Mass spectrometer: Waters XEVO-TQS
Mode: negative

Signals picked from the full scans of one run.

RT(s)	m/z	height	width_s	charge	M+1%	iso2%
542	160.006	1.1e7	20	-	-	-
542	665.194	9.9e6	20	-	-	-
542	182.932	8.7e6	18	-	-	-
544	181.267	1.4e7	18	-	-	-
544	310.426	1.4e7	33	-	-	-
544	327.138	1.3e7	33	-	-	-
544	313.499	1.3e7	18	-	-	-
544	224.813	1.2e7	90	-	-	-
544	224.556	1.2e7	110	-	-	-
544	225.069	1.2e7	41	-	-	-
544	136.696	1.2e7	37	-	-	-
544	146.558	1.2e7	18	-	-	-
544	327.330	1.2e7	27	-	-	-
544	225.133	1.1e7	37	-	-	-
544	224.492	1.1e7	33	-	-	-
544	298.196	1.1e7	22	-	-	-
544	257.727	9.2e6	22	-	-	-
544	310.362	8.5e6	16	-	-	-
544	213.158	7.8e6	22	-	-	-
547	327.074	1.4e7	24	-	-	-
547	340.521	1.4e7	37	-	-	-
547	136.568	1.4e7	37	-	-	-
547	136.824	1.4e7	57	-	-	-
547	179.346	1.3e7	14	-	-	-
547	256.190	1.3e7	37	-	-	-
547	136.952	1.3e7	39	-	-	-
547	156.356	1.3e7	8	-	-	-
547	340.841	1.3e7	10	-	-	-
547	327.202	1.3e7	35	-	-	-
547	690.995	1.2e7	22	-	-	-
547	134.326	1.2e7	51	-	-	-
547	341.097	1.1e7	18	-	-	-
547	257.599	1.1e7	10	-	-	-
547	253.949	1.0e7	22	-	-	-
547	327.394	1.0e7	12	-	-	-
547	226.862	1.0e7	31	-	-	-
547	257.663	9.9e6	22	-	-	-
547	313.564	9.9e6	8	-	-	-
547	257.791	9.9e6	20	-	-	-
547	248.250	9.7e6	20	-	-	-
547	160.070	9.0e6	14	-	-	-
547	227.054	8.8e6	18	-	-	-
547	213.030	8.8e6	18	-	-	-
547	246.841	8.8e6	29	-	-	-
547	341.161	8.1e6	10	-	-	-
547	213.094	7.8e6	18	-	-	-
549	147.198	1.4e7	39	-	-	-
549	313.435	1.4e7	14	-	-	-
549	691.827	1.3e7	22	-	-	-
549	136.760	1.3e7	51	-	-	-
549	137.144	1.2e7	12	-	-	-
549	159.622	1.2e7	53	-	-	-
549	132.341	1.1e7	33	-	-	-
549	224.364	1.1e7	31	-	-	-
549	254.077	1.0e7	12	-	-	-
549	253.757	9.9e6	10	-	-	-
549	253.628	9.8e6	27	-	-	-
549	258.047	9.4e6	8	-	-	-
549	226.926	8.7e6	22	-	-	-
549	247.161	8.2e6	12	-	-	-
551	212.774	1.0e7	18	-	-	-
551	221.483	9.5e6	14	-	-	-
551	253.564	9.4e6	16	-	-	-
553	221.995	1.2e7	14	-	-	-
553	224.108	1.2e7	14	-	-	-
553	221.739	1.2e7	20	-	-	-
553	221.547	1.2e7	16	-	-	-
553	221.803	1.2e7	20	-	-	-
553	225.773	1.1e7	10	-	-	-
553	222.059	1.1e7	8	-	-	-
553	221.611	1.1e7	16	-	-	-
553	223.340	1.1e7	12	-	-	-
553	224.236	1.0e7	12	-	-	-
553	316.637	9.8e6	8	-	-	-
553	225.709	9.0e6	10	-	-	-
553	225.965	8.7e6	8	-	-	-
553	221.867	8.3e6	10	-	-	-
553	225.581	7.6e6	10	-	-	-
555	224.044	1.4e7	16	-	-	-
555	223.532	1.4e7	31	-	-	-
555	223.468	1.2e7	24	-	-	-
555	223.404	1.2e7	20	-	-	-
555	223.276	1.1e7	8	-	-	-
555	246.969	1.1e7	10	-	-	-
555	247.033	1.1e7	10	-	-	-
555	221.931	1.0e7	10	-	-	-
555	246.585	8.3e6	20	-	-	-
555	246.521	8.1e6	12	-	-	-
555	247.289	7.4e6	8	-	-	-
557	244.664	9.9e6	10	-	-	-
557	244.920	8.3e6	8	-	-	-
557	244.728	8.1e6	10	-	-	-
557	246.457	6.6e6	10	-	-	-
557	244.535	6.1e6	6	-	-	-
561	232.305	9.5e6	18	-	-	-
561	236.787	4.4e6	22	-	-	-
561	236.467	4.2e6	16	-	-	-
561	234.226	3.2e6	12	-	-	-
563	234.802	1.4e7	16	-	-	-
563	234.610	1.4e7	12	-	-	-
563	232.433	1.3e7	16	-	-	-
563	234.674	1.3e7	16	-	-	-
563	234.482	1.3e7	14	-	-	-
563	232.881	1.2e7	51	-	-	-
563	233.073	1.2e7	29	-	-	-
563	234.930	1.2e7	14	-	-	-
563	232.369	1.2e7	18	-	-	-
563	234.546	1.2e7	18	-	-	-
563	234.866	1.1e7	18	-	-	-
563	230.832	1.1e7	12	-	-	-
563	230.512	1.1e7	10	-	-	-
563	234.418	1.0e7	12	-	-	-
563	234.994	1.0e7	22	-	-	-
563	235.058	9.4e6	18	-	-	-
563	234.354	9.2e6	16	-	-	-
563	230.704	8.9e6	18	-	-	-
563	234.290	8.4e6	14	-	-	-
563	230.896	8.1e6	16	-	-	-
563	230.576	8.0e6	14	-	-	-
563	235.186	7.9e6	22	-	-	-
563	230.448	7.5e6	14	-	-	-
563	232.241	6.5e6	14	-	-	-
563	230.384	5.7e6	16	-	-	-
563	236.723	5.2e6	16	-	-	-
563	236.531	5.0e6	14	-	-	-
563	236.851	4.8e6	16	-	-	-
563	237.043	4.5e6	16	-	-	-
563	236.275	4.4e6	6	-	-	-
563	236.915	4.2e6	22	-	-	-
563	253.436	3.0e6	10	-	-	-
563	324.577	2.3e6	20	-	-	-
565	232.817	1.4e7	18	-	-	-
565	137.016	1.2e7	53	-	-	-
565	233.137	1.2e7	16	-	-	-
565	133.301	1.2e7	14	-	-	-
565	137.080	1.1e7	16	-	-	-
565	234.738	1.1e7	24	-	-	-
565	233.201	1.0e7	16	-	-	-
565	230.768	9.6e6	16	-	-	-
565	230.640	9.4e6	14	-	-	-
565	235.122	8.4e6	16	-	-	-
565	231.024	7.8e6	18	-	-	-
565	231.088	7.8e6	12	-	-	-
565	231.152	7.0e6	12	-	-	-
565	233.265	6.8e6	27	-	-	-
565	230.960	6.7e6	18	-	-	-
565	135.351	6.4e6	20	-	-	-
565	236.979	5.8e6	12	-	-	-
565	230.320	5.6e6	12	-	-	-
565	132.277	5.5e6	22	-	-	-
565	137.336	4.1e6	14	-	-	-
565	230.256	3.1e6	16	-	-	-
565	237.235	3.1e6	10	-	-	-
565	159.494	2.9e6	10	-	-	-
565	132.213	2.4e6	12	-	-	-
565	231.344	1.7e6	14	-	-	-
567	133.365	5.4e6	10	-	-	-
567	233.329	4.6e6	16	-	-	-
567	231.216	4.5e6	12	-	-	-
567	61.829	4.5e6	14	-	-	-
567	236.659	4.3e6	16	-	-	-
567	236.595	3.9e6	18	-	-	-
567	189.336	3.6e6	16	-	-	-
567	174.735	3.3e6	18	-	-	-
567	237.171	3.3e6	10	-	-	-
567	235.314	2.8e6	12	-	-	-
567	156.356	2.7e6	10	-	-	-
567	134.198	2.6e6	10	-	-	-
567	61.573	2.5e6	29	-	-	-
569	202.720	7.0e6	16	-	-	-
569	235.250	4.6e6	14	-	-	-
569	189.464	4.2e6	10	-	-	-
569	61.957	3.9e6	10	-	-	-
569	189.400	3.7e6	10	-	-	-
569	175.055	3.7e6	12	-	-	-
569	61.637	3.5e6	10	-	-	-
569	62.213	3.5e6	16	-	-	-
569	174.991	2.7e6	16	-	-	-
571	58.499	1.2e7	14	-	-	-
571	203.104	9.1e6	20	-	-	-
571	202.656	7.4e6	18	-	-	-
571	202.848	6.8e6	22	-	-	-
571	202.784	6.7e6	22	-	-	-
571	203.296	5.8e6	18	-	-	-
571	189.208	5.4e6	12	-	-	-
571	202.592	5.2e6	18	-	-	-
571	189.144	5.2e6	12	-	-	-
571	188.824	4.9e6	14	-	-	-
571	188.696	4.9e6	14	-	-	-
571	189.016	4.8e6	12	-	-	-
571	188.888	4.6e6	16	-	-	-
571	188.760	4.6e6	16	-	-	-
571	189.272	4.3e6	16	-	-	-
571	188.632	4.1e6	12	-	-	-
571	188.568	3.8e6	12	-	-	-
571	61.893	3.7e6	12	-	-	-
571	62.085	3.4e6	12	-	-	-
571	175.184	3.2e6	10	-	-	-
571	61.701	3.2e6	12	-	-	-
571	202.464	3.1e6	22	-	-	-
571	61.509	3.0e6	8	-	-	-
571	174.863	2.9e6	16	-	-	-
571	174.799	2.7e6	18	-	-	-
571	203.424	2.7e6	8	-	-	-
571	174.543	2.6e6	8	-	-	-
571	175.312	2.6e6	12	-	-	-
571	174.607	2.6e6	18	-	-	-
571	175.248	2.5e6	18	-	-	-
571	174.671	2.4e6	12	-	-	-
571	175.376	1.8e6	12	-	-	-
571	227.246	1.6e6	12	-	-	-
573	203.232	8.3e6	14	-	-	-
573	58.434	8.2e6	14	-	-	-
573	202.912	6.9e6	18	-	-	-
573	202.976	6.4e6	20	-	-	-
573	203.360	5.4e6	12	-	-	-
573	175.120	5.0e6	10	-	-	-
573	188.952	4.8e6	12	-	-	-
573	189.080	3.9e6	18	-	-	-
573	174.927	3.6e6	14	-	-	-
573	218.921	3.0e6	20	-	-	-
575	203.168	5.6e6	24	-	-	-
575	218.985	2.5e6	12	-	-	-
575	218.665	2.1e6	14	-	-	-
575	218.601	1.5e6	16	-	-	-
577	203.040	7.0e6	24	-	-	-
577	216.488	4.0e6	18	-	-	-
577	219.241	3.0e6	8	-	-	-
583	160.775	1.2e6	10	-	-	-
589	58.434	8.2e6	14	-	-	-
589	59.395	7.8e6	12	-	-	-
589	58.370	6.0e6	14	-	-	-
589	58.306	4.2e6	10	-	-	-
589	58.114	1.9e6	10	-	-	-
591	58.178	2.0e6	10	-	-	-
